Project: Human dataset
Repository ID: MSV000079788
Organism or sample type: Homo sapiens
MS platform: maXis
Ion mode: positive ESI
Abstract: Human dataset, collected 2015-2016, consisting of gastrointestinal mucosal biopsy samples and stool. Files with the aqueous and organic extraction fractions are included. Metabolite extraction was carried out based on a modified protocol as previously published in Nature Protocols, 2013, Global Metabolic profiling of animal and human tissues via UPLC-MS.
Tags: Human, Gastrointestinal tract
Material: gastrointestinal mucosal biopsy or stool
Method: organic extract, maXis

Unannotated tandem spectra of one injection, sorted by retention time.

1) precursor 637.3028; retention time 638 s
50-100%	637.3032
10-50%	163.0669, 184.0724, 393.1135, 449.1464, 450.1428, 581.2439
0-10%	133.0880, 167.0893, 204.1730, 214.0634, 318.2633, 501.2408, 635.4600

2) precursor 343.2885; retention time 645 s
50-100%	184.0754, 264.2708
10-50%	125.0020, 185.0766
0-10%	111.0820, 111.1156, 119.0491, 181.8380, 184.0480, 195.0428, 208.2081, 215.0905, 233.0499, 279.7086

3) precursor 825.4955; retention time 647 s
50-100%	184.0765, 305.9860
10-50%	206.0603, 258.0115, 264.2701, 288.9763, 303.9825, 306.9849, 436.7053, 543.4958, 648.4863, 666.4871, 707.5580, 825.4960

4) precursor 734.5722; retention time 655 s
50-100%	184.0740
10-50%	282.2789, 554.5187, 555.5164
0-10%	185.0166, 185.0755, 252.2699, 264.2677, 265.2566, 283.3176, 300.2881, 359.2943, 421.2301, 572.5160

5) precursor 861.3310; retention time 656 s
50-100%	204.0871, 603.5295
10-50%	128.1174, 138.0525, 168.0672, 184.0729, 186.0757, 205.0924, 280.2944, 284.0206, 561.8935, 604.5394, 725.5507, 858.4996

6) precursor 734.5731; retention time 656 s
50-100%	184.0728
10-50%	185.0761, 264.2636, 282.2799, 536.4976, 554.5140, 555.5137, 572.5208, 573.5272, 734.5646
0-10%	153.1306, 272.2495, 482.6800, 572.6593

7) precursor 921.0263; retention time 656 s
50-100%	204.0863
10-50%	126.0544, 138.0551, 168.0646, 186.0766, 205.0880, 282.2769, 350.1441, 366.1397, 638.6047, 656.6151, 657.6179
0-10%	144.0665, 620.5897

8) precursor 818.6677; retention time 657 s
50-100%	184.0732
10-50%	264.2692, 282.2784, 300.2914, 555.5128, 638.6020, 656.6197, 657.6152
0-10%	185.0772, 186.0755, 223.1174, 356.3451, 572.5196, 573.5283

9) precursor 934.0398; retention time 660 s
50-100%	204.0874
10-50%	126.0558, 138.0556, 168.0666, 186.0769, 205.0908, 282.2812, 350.1452, 366.1404, 664.6240, 682.6368, 683.6380
0-10%	144.0664, 665.6284

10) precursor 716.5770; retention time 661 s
50-100%	264.2725
10-50%	252.2722, 265.2755, 282.2836, 518.5008, 519.5023, 536.5103
0-10%	184.0759, 253.2757, 272.2621, 506.5011, 520.5121, 537.5136, 698.5641

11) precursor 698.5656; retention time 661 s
50-100%	184.0759, 264.2720
10-50%	252.2723, 265.2731, 282.2825, 410.2293, 456.2756, 506.4900, 518.4962, 519.4977, 536.5024, 558.0253, 622.0419, 623.0457

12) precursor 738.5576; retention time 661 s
50-100%	738.5581
10-50%	184.0758
0-10%	168.0697, 283.2836, 300.2945, 484.3311, 554.5192, 555.5202, 556.5293, 573.5300, 574.5432, 576.4957, 722.9216, 735.5898

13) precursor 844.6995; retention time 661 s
50-100%	184.0757, 282.2823, 664.6302, 665.6328
10-50%	264.2752, 300.2933, 318.3118, 319.3104, 409.8952, 646.6211, 647.6222, 666.6426, 682.6389, 683.6453

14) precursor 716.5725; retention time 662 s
50-100%	264.2711
10-50%	252.2710, 265.2733, 282.2810, 518.4962, 536.5071
0-10%	184.0747, 253.2729, 272.2602, 506.4965, 519.4995, 520.5082, 537.5102, 698.5591

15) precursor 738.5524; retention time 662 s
50-100%	738.5523
10-50%	184.0742
0-10%	265.2707, 283.2779, 300.2969, 301.1270, 484.3231, 555.5161, 573.5297, 576.4958, 693.8048, 715.7513, 727.4022, 736.5760

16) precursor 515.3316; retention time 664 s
50-100%	403.2059
10-50%	184.0745, 291.0780, 347.1443, 348.1454, 404.2101, 405.2086, 459.2708, 460.2784
0-10%	214.9267, 239.9423, 240.0932, 270.2496, 515.3295

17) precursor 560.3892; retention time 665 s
50-100%	403.2059
10-50%	184.0749, 197.0388, 291.0798, 347.1420, 348.1482, 404.2057, 405.2174, 459.2670, 460.2713, 515.3307, 516.3311
0-10%	253.1024, 443.2756

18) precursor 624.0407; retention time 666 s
50-100%	622.0367
10-50%	540.0120
0-10%	331.9575, 393.9741, 413.9823, 415.9767, 455.9918, 475.9988, 477.9941, 558.0236, 624.0395

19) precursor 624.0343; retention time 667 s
50-100%	622.0313
10-50%	540.0074
0-10%	331.9543, 393.9711, 413.9779, 415.9727, 455.9865, 475.9948, 477.9900, 558.0180, 624.0338

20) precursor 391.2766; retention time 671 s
50-100%	149.0212
10-50%	123.1174, 150.0238, 163.1033, 174.9877, 182.9137, 184.0367, 184.0751, 323.2627
0-10%	233.1581, 258.0494, 311.1626, 347.3250, 389.2578

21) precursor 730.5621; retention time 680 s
50-100%	184.0726
10-50%	278.2859, 339.2863, 392.2958
0-10%	150.1396, 272.2594, 273.2629, 279.2882, 313.2679, 337.2707, 338.2962, 532.5070, 533.5121, 728.5601

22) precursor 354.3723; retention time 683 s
50-100%	284.2949, 354.3723
10-50%	142.9810, 148.0913, 184.0742, 230.1392, 284.3390
0-10%	100.0857, 124.9979, 144.1361, 186.1752, 197.1339, 213.1163, 256.2700

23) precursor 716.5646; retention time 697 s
50-100%	184.0727, 264.2673
10-50%	185.0745, 247.2424, 252.2685, 253.2697, 265.2694, 282.2781, 518.4886, 536.4943, 537.5160, 538.5125, 698.5539
0-10%	699.5534

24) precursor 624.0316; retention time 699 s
50-100%	622.0284
10-50%	540.0047
0-10%	331.9544, 393.9701, 413.9771, 415.9710, 455.9864, 475.9923, 477.9873, 558.0154, 624.0322

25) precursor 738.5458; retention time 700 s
50-100%	184.0732, 738.5474
10-50%	186.0796, 337.1710
0-10%	184.1162, 221.1562, 287.0269, 328.0898, 379.7387, 393.0228, 426.2427, 427.2487, 452.7921, 481.2097

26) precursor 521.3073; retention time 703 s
50-100%	521.3098
10-50%	50.0309, 146.0117, 158.9617, 169.0251, 174.9768, 184.0715, 184.0983, 285.1078, 300.2839, 379.3053
0-10%	230.1382, 327.0290, 340.1967

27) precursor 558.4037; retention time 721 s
50-100%	457.2873, 513.3467
10-50%	144.0764, 345.1599, 401.2229, 402.2264, 458.2891, 514.3502, 515.3539
0-10%	265.2658, 289.1354, 308.2857, 457.9597, 459.2938

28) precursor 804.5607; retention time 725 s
50-100%	184.0757, 621.4935
10-50%	146.9835, 599.5104, 622.4952, 745.4860, 746.4920, 804.5601
0-10%	185.0794, 313.2780, 489.2465, 600.5190, 623.5006, 747.4881

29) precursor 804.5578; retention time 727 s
50-100%	146.9827, 184.0746, 621.4897, 745.4849, 804.5555
10-50%	313.2751, 599.5094, 622.4944, 623.4963, 746.4872
0-10%	185.0773, 489.2394, 600.5130, 747.4882

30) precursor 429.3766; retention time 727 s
50-100%	165.0927
10-50%	149.0950, 163.1133, 177.0920, 191.1077, 205.1242, 429.3759
0-10%	135.1185, 172.1287, 175.1116, 204.1168, 219.1382, 247.1696, 275.1988

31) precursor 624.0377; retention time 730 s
50-100%	622.0344
10-50%	540.0090
0-10%	331.9569, 393.9738, 413.9789, 415.9753, 455.9909, 475.9967, 477.9927, 558.0198, 624.0391

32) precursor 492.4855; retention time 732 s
50-100%	236.2407
10-50%	107.0868, 224.2429, 237.2449, 254.2501, 264.2711
0-10%	104.1086, 112.9999, 125.0005, 163.1463, 184.0766, 256.2841, 282.9454, 449.4124

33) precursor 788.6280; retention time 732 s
50-100%	184.0769
10-50%	185.0789, 605.5594
0-10%	125.0018, 146.9837, 186.0808, 265.2579, 478.3385, 502.3384, 603.5363, 606.5617, 788.6310

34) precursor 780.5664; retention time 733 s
50-100%	184.0773
10-50%	146.9845, 597.4970, 721.4904, 780.5667
0-10%	185.0793, 575.5142, 576.5182, 598.5005, 722.4950

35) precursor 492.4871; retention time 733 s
50-100%	236.2423
10-50%	237.2432, 254.2509, 264.2746
0-10%	101.0727, 107.0869, 189.9787, 224.2420, 225.2424, 252.2701, 255.2536, 256.2649, 282.2835, 474.4691

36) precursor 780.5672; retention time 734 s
50-100%	184.0772
10-50%	146.9845, 575.5139, 597.4969, 598.4990, 721.4902, 780.5662
0-10%	125.0018, 185.0798, 465.2475, 576.5169, 722.4957, 723.4991

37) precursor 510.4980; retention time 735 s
50-100%	236.2424
10-50%	224.2414, 237.2451, 254.2521, 264.2735
0-10%	225.2460, 252.2744, 255.2562, 265.2772, 282.2836, 492.4864

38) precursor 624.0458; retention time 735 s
50-100%	622.0423
10-50%	540.0163
0-10%	331.9578, 393.9771, 415.9809, 455.9966, 476.0040, 477.9992, 541.0164, 558.0282, 624.0456

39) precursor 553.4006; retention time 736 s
50-100%	313.1869
10-50%	314.1920, 553.4011
0-10%	236.2381, 254.2490, 263.2040, 264.2065, 264.2716, 283.2860, 300.2987, 312.1794, 315.1842, 538.5324, 550.6388

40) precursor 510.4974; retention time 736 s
50-100%	236.2422
10-50%	224.2417, 237.2446, 254.2532, 264.2740
0-10%	255.2550, 256.2684, 265.2769, 474.4693, 492.4859

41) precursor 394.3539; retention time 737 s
50-100%	394.3545
10-50%	134.0987
0-10%	106.0659, 135.1011, 140.9852, 148.1112, 173.0174, 184.0726, 281.2209, 282.2277, 308.2440, 313.1761, 322.2601, 323.2684

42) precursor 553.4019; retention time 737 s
50-100%	313.1879
10-50%	314.1905, 553.4008
0-10%	256.2709, 263.2017, 264.2716, 265.2601, 282.2846, 300.2953, 312.1764, 315.1868, 318.3077, 538.5298

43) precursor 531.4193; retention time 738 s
50-100%	105.0025
10-50%	123.0140, 159.0154, 177.0258, 345.2163
0-10%	103.0509, 106.9965, 169.1959, 231.1602, 255.1915, 273.1920, 346.2155, 347.2226, 531.4254

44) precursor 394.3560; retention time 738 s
50-100%	394.3556
10-50%	134.0990
0-10%	106.0694, 133.1007, 135.1033, 322.2595, 323.2663, 324.2653, 337.2777

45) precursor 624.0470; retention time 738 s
50-100%	622.0432
10-50%	540.0181
0-10%	331.9588, 393.9771, 413.9850, 415.9806, 455.9980, 476.0050, 478.0000, 558.0273, 624.0484

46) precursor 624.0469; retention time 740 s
50-100%	622.0442
10-50%	540.0179
0-10%	331.9608, 393.9802, 413.9867, 455.9984, 476.0049, 477.9997, 558.0314, 624.0473

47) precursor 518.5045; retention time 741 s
50-100%	262.2591
10-50%	250.2593, 263.2617, 280.2690
0-10%	96.0879, 161.1020, 184.0791, 191.1866, 221.1232, 251.2610, 254.2875, 256.2733, 262.1785, 500.4833

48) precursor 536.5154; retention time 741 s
50-100%	262.2592
10-50%	263.2624, 280.2690
0-10%	250.2588, 256.2686, 264.2708, 281.2714, 518.5048

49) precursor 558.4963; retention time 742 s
50-100%	558.4961
10-50%	282.2835, 300.2982
0-10%	252.2762, 264.2745, 265.2708, 283.2906, 301.3008, 318.3069, 319.3109, 521.5239, 538.5307, 539.5315, 556.5433

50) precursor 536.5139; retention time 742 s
50-100%	262.2587
10-50%	250.2578, 263.2619, 280.2691
0-10%	251.2618, 264.2705, 281.2716, 518.5003

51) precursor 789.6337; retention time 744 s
50-100%	184.0769
10-50%	185.0802, 605.5609
0-10%	125.0029, 186.0829, 606.5663, 789.6317

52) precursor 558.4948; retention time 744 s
50-100%	265.2771, 282.2819, 558.4976
10-50%	109.1039, 212.1324, 252.2757, 253.2760, 256.2693, 264.2730, 283.2826, 300.2964, 310.3270, 520.5321, 539.5384

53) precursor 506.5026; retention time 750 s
50-100%	250.2579
10-50%	184.0744, 238.2626, 251.2590, 264.2684, 268.2668
0-10%	163.0146, 169.1264, 193.1978, 236.2436, 342.3040, 366.2381, 416.9910, 461.4077

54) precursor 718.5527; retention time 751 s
50-100%	184.0778, 577.5280
10-50%	265.2542, 308.3019, 339.2939, 534.3392, 578.5331
0-10%	124.9985, 155.0126, 239.2420, 282.2793, 331.1754, 469.7083, 579.5353

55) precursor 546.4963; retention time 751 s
50-100%	546.4950
0-10%	121.0695, 156.0777, 238.9398, 265.2754, 273.1418, 291.1394, 305.1767, 345.2451, 411.9905, 415.4054, 483.3329, 504.4030, 542.2207

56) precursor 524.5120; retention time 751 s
50-100%	250.2580
10-50%	238.2573, 251.2613, 264.2736, 268.2689
0-10%	236.2433, 265.2780, 269.2741, 506.5020

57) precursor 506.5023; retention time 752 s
50-100%	250.2563
10-50%	238.2569, 251.2610, 264.2735, 268.2687
0-10%	121.1015, 184.8895, 232.8550, 236.2436, 252.2635, 265.2737, 368.8060, 388.9549, 476.4817

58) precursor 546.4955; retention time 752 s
50-100%	546.4944
10-50%	245.1523
0-10%	101.0745, 103.0506, 124.9983, 184.0795, 241.0983, 245.0278, 286.2755, 361.1919, 489.4345, 494.0099, 506.3282, 538.3481

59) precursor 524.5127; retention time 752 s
50-100%	250.2574
10-50%	238.2568, 251.2614, 264.2734, 268.2686
0-10%	236.2417, 252.2663, 265.2768, 269.2716, 282.2841, 506.5012

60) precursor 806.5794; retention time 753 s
50-100%	184.0767
10-50%	146.9844, 623.5098, 624.5137, 747.5044, 748.5035, 806.5834
0-10%	147.9851, 185.0798, 217.1206, 337.2982, 601.5228, 621.4965, 627.5381

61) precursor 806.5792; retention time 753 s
50-100%	184.0764
10-50%	146.9831, 185.0788, 601.5204, 623.5137, 625.5096, 747.5006, 748.5135, 806.5764
0-10%	157.0920, 602.5352, 605.5565, 624.5113, 751.5289

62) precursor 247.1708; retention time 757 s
50-100%	124.0900
10-50%	90.1062, 107.0613, 125.0891, 126.0629, 135.9722, 148.0901, 165.1168, 166.1177
0-10%	98.9633, 117.0719, 147.1231, 179.9844, 230.1572

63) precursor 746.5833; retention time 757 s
50-100%	184.0775
10-50%	185.0781, 310.3120, 603.5530, 746.5902
0-10%	123.0745, 160.0409, 165.1788, 263.2393, 265.2621, 499.4103, 604.5484, 605.5537, 708.1857

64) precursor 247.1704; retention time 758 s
50-100%	124.0894
10-50%	105.0720, 107.0625, 125.0897, 128.0545, 146.0711, 148.0903, 163.0928, 165.1160, 165.1427, 177.0995, 191.0920
0-10%	186.0749, 231.1358

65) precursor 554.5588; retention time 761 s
50-100%	282.2859, 300.2935
10-50%	210.2051, 250.2574, 264.2690, 266.2791, 283.2872, 284.2901, 299.3307, 301.2973, 331.0078, 338.2145, 339.2242, 551.6339

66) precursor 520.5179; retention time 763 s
50-100%	264.2718
10-50%	184.0750, 252.2736, 265.2772, 282.2848
0-10%	110.0986, 119.0894, 256.2717, 268.2653, 270.1667, 346.2870, 351.2515, 384.3467, 405.3983

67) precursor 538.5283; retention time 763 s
50-100%	264.2735
10-50%	252.2734, 265.2765, 282.2841
0-10%	253.2766, 256.2674, 266.2799, 283.2876, 520.5165

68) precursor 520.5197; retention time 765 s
50-100%	264.2737
10-50%	252.2717, 265.2769, 282.2852
0-10%	253.2764, 256.2671, 266.2811, 283.2877

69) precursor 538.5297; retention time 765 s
50-100%	264.2747
10-50%	252.2739, 265.2776, 282.2851
0-10%	256.2682, 283.2887, 520.5183

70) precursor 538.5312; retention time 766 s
50-100%	264.2758
10-50%	252.2742, 265.2782, 282.2857
0-10%	253.2773, 283.2882, 520.5195

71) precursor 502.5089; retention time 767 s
50-100%	264.2762
10-50%	265.2773, 361.1630
0-10%	180.2197, 187.0860, 246.0410, 264.3111, 265.3181, 266.2773, 274.2935, 300.0253, 344.2162, 403.2372, 487.3365

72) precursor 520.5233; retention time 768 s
50-100%	264.2752
10-50%	252.2749, 265.2780, 282.2846
0-10%	253.2754, 266.2814

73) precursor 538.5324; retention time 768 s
50-100%	264.2761
10-50%	252.2749, 265.2785, 282.2860
0-10%	253.2772, 283.2888, 520.5204

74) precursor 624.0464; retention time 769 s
50-100%	622.0442
10-50%	540.0193
0-10%	289.9495, 331.9609, 393.9795, 413.9852, 415.9836, 455.9974, 476.0043, 478.0007, 558.0305, 624.0466

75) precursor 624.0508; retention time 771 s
50-100%	622.0474
10-50%	540.0215
0-10%	331.9651, 351.9701, 393.9827, 413.9866, 415.9838, 455.9999, 476.0065, 478.0019, 558.0316, 624.0519

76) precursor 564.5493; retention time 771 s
50-100%	262.2603
10-50%	250.2606, 263.2634, 264.2744, 280.2715
0-10%	251.2648, 252.2767, 265.2775, 266.2878, 281.2724, 282.2862, 283.2961, 546.5355, 547.5411

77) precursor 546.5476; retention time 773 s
50-100%	262.2631, 264.2751
10-50%	96.0899, 102.1350, 106.9763, 236.2554, 255.0763, 263.2667, 265.2855, 280.2718, 282.2941, 399.2242, 494.0332, 515.4659

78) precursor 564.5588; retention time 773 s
50-100%	262.2642, 264.2795
10-50%	250.2642, 263.2667, 265.2834, 280.2751
0-10%	236.2478, 251.2695, 252.2796, 262.3040, 281.2780, 282.2897, 284.3025, 547.5544

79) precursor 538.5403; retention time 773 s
50-100%	264.2791
10-50%	252.2804, 256.2721, 265.2816, 266.2951, 282.2912, 284.3067, 522.5470, 523.5474
0-10%	254.2986, 283.2959, 504.5377, 520.5306, 521.5330

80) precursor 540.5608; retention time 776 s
50-100%	256.2761, 266.2966, 284.3085, 522.5493
10-50%	254.2964, 257.2796, 264.2816, 267.2996, 285.3127, 302.3196, 504.5357, 523.5513
0-10%	524.5554, 540.5578

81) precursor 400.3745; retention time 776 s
50-100%	400.3754
10-50%	255.9357, 284.2931, 398.1072
0-10%	97.9564, 116.9808, 172.1385, 177.9873, 184.8978, 192.1135, 246.1900, 268.9379, 301.1982, 384.3382

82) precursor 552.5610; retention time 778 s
50-100%	278.2977
10-50%	264.2811, 266.2967, 279.3009, 296.3102
0-10%	95.0896, 252.2801, 265.2872, 268.2811, 280.3008, 282.2915, 297.3112, 534.5549, 550.6595

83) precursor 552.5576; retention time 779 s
50-100%	264.2812
10-50%	250.2652, 252.2809, 265.2833, 278.2969, 282.2929, 296.3078
0-10%	250.3055, 253.2832, 266.2946, 270.2932, 279.3038, 283.2967, 534.5477

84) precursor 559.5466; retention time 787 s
50-100%	559.5470
0-10%	163.0226, 207.0288, 243.0645, 253.1492, 284.8377, 285.8316, 294.1109, 301.3100, 388.2592, 395.2585, 412.4589, 494.0183, 557.4243

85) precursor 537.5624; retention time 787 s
50-100%	264.2821, 282.2932
10-50%	252.2790, 265.2870, 281.3086, 283.2986, 284.3025, 299.3229, 300.3310, 535.3525
0-10%	135.1299, 268.3097, 282.3438, 318.8043

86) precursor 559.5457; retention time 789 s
50-100%	559.5446
10-50%	161.9935, 184.8993, 243.8581, 249.1166, 270.2919, 306.9461, 319.1355, 504.4325, 518.5394, 523.5033, 556.9073, 557.4329, 557.5127

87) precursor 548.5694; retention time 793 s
50-100%	264.2833
10-50%	123.1210, 236.2493, 252.2854, 253.1024, 265.2851
0-10%	190.0267, 248.1868, 254.2612, 284.3120, 354.2128, 494.0336, 494.3069, 513.5339

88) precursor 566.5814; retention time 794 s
50-100%	264.2834
10-50%	236.2510, 252.2830, 265.2865, 282.2949
0-10%	121.1121, 224.2493, 237.2527, 253.2843, 266.2875, 283.2992, 284.3095, 548.5621, 549.5700

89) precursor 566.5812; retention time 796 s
50-100%	264.2839
10-50%	236.2492, 252.2810, 254.2657, 265.2858, 282.2937
0-10%	163.1554, 207.2186, 224.2496, 225.2516, 237.2527, 284.3215, 530.5588, 548.5700

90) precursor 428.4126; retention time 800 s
50-100%	428.4125
0-10%	86.8896, 121.1134, 130.1671, 147.1264, 148.0852, 158.9763, 165.1008, 167.1094, 173.0980, 191.1300, 289.2303, 373.2081, 426.4154

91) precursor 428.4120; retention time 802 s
50-100%	428.4128
10-50%	148.0925, 165.0983, 295.1664
0-10%	90.9836, 163.1197, 165.0268, 196.8917, 201.1345, 262.1187, 296.1166, 328.2749, 414.3910, 426.3772
